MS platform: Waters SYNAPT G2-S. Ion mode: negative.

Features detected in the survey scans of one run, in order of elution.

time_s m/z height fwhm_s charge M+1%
291 178.051 7.0e2 20 - -
291 317.881 6.7e2 84 - -
291 171.102 5.8e2 20 - -
291 304.914 5.5e2 224 - -
291 371.901 4.2e2 56 - -
291 149.908 4.0e2 88 - -
291 190.928 3.8e2 53 - -
291 178.949 2.4e2 84 - -
291 236.931 2.3e2 35 - -
295 153.032 7.7e2 13 - -
295 466.854 2.1e2 68 - -
295 604.870 1.5e2 16 - -
299 520.912 7.6e2 213 - -
299 543.827 2.7e2 120 - -
299 210.948 2.1e2 44 - -
299 404.845 2.1e2 40 - -
299 447.840 1.5e2 28 - -
303 307.890 2.9e2 171 - -
303 385.872 2.7e2 68 - -
307 339.867 7.4e2 64 - -
307 446.906 5.9e2 53 - -
307 255.233 4.6e2 56 - -
307 433.876 4.2e2 84 - -
307 656.884 3.5e2 56 - -
307 261.850 3.4e2 96 - -
307 254.927 3.2e2 77 - -
307 260.916 2.5e2 56 - -
307 650.873 2.5e2 84 - -
307 227.884 2.4e2 23 - -
307 427.860 2.3e2 191 - -
307 294.829 1.7e2 23 - -
307 624.803 1.7e2 28 - -
312 102.949 3.1e2 136 - -
312 244.879 2.3e2 44 - -
312 488.829 1.6e2 28 - -
315 321.857 2.7e2 23 - -
315 297.243 2.0e2 40 - -
315 241.899 2.0e2 33 - -
319 375.879 5.6e2 152 - -
319 271.875 5.4e2 213 - -
319 172.992 3.3e2 120 - -
319 398.865 3.3e2 28 - -
319 265.875 2.6e2 28 - -
323 205.937 4.6e2 23 - -
323 330.881 2.2e2 92 - -
323 468.899 2.0e2 64 - -
323 196.922 1.9e2 28 - -
323 421.812 1.6e2 35 - -
327 356.831 3.8e2 140 - -
327 459.832 2.4e2 92 - -
327 374.907 1.7e2 31 - -
331 317.951 1.9e2 91 - -
331 565.808 1.7e2 25 - -
331 611.814 1.6e2 40 - -
331 156.895 1.6e2 41 - -
335 475.839 5.2e2 76 - -
335 158.979 3.9e2 73 - -
335 604.873 1.7e2 36 - -
343 588.900 5.5e2 84 - -
343 240.907 4.4e2 28 - -
343 102.956 3.5e2 88 - -
343 290.886 2.3e2 56 - -
343 330.901 1.9e2 23 - -
347 173.872 2.3e2 32 - -
351 804.573 6.2e2 15 - -
351 197.952 5.0e2 25 - -
351 181.974 4.7e2 28 - -
351 678.364 3.1e2 25 - -
351 258.917 2.3e2 28 - -
355 713.357 4.7e2 25 - -
355 714.361 3.7e2 23 - -
355 200.881 3.3e2 157 - -
355 769.378 2.2e2 25 - -
360 832.535 7.7e2 28 - -
360 828.510 7.1e2 20 - -
360 844.500 5.8e2 49 1 61
360 697.361 4.8e2 20 - -
360 704.379 2.8e2 28 - -
360 480.311 2.7e2 23 - -
363 634.339 7.4e2 62 - -
363 676.346 4.3e2 40 - -
363 690.365 3.8e2 28 - -
363 804.511 3.8e2 24 - -
363 206.898 3.6e2 41 - -
363 240.911 3.5e2 121 - -
363 630.306 2.9e2 40 - -
363 825.480 2.5e2 25 - -
368 814.527 7.4e2 42 - -
368 636.354 6.1e2 69 - -
368 802.488 5.9e2 37 1 51
368 732.374 5.2e2 24 - -
368 810.495 4.7e2 40 - -
368 421.230 4.2e2 45 - -
368 626.336 4.0e2 37 - -
368 808.480 2.9e2 20 - -
371 815.557 5.8e2 41 - -
371 798.530 5.3e2 37 - -
371 746.395 4.8e2 42 - -
371 794.499 4.2e2 71 - -
371 650.371 3.6e2 74 - -
